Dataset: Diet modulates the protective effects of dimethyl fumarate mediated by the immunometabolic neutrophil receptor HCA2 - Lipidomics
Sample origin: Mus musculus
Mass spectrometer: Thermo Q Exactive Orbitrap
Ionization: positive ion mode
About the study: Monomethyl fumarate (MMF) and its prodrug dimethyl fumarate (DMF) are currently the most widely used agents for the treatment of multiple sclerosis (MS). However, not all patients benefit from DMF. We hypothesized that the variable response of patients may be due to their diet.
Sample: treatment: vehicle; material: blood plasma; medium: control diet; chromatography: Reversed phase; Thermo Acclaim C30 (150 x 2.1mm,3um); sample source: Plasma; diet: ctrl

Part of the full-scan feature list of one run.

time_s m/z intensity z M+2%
1168 1871.502 1.8e6 1 94
1168 953.734 1.3e6 - -
1168 925.784 7.7e5 - -
1168 1103.668 7.3e5 1 -
1168 835.677 6.2e5 - -
1168 942.810 5.2e5 - -
1168 1221.673 4.9e5 1 -
1168 759.571 4.7e5 - -
1168 975.799 3.7e5 - -
1168 569.455 3.6e5 - -
1168 941.797 3.3e5 - -
1168 1788.423 3.1e5 - -
1171 860.731 3.3e6 1 -
1171 886.748 2.3e6 1 -
1171 938.778 2.0e6 - -
1171 830.722 1.9e6 1 -
1171 1926.467 1.8e6 1 82
1171 577.518 1.6e6 1 -
1171 595.471 1.5e6 - -
1171 1036.805 1.2e6 1 -
1171 1796.473 1.2e6 - -
1171 645.486 9.6e5 - -
1171 1014.807 6.4e5 1 -
1171 1745.457 6.2e5 1 -
1171 1034.701 4.4e5 - -
1171 958.671 2.8e5 - -
1173 740.675 6.7e6 1 -
1173 771.645 6.3e6 1 14
1173 657.520 3.3e6 - -
1173 369.350 3.1e6 1 -
1173 1852.450 3.0e6 - -
1173 1750.409 3.0e6 - -
1173 745.630 2.8e6 - -
1173 1015.714 2.2e6 1 99
1173 852.710 1.7e6 1 -
1173 1724.395 1.6e6 - -
1173 1902.467 1.4e6 1 81
1173 1649.368 1.3e6 - -
1173 493.424 1.1e6 - -
1173 495.440 1.1e6 1 -
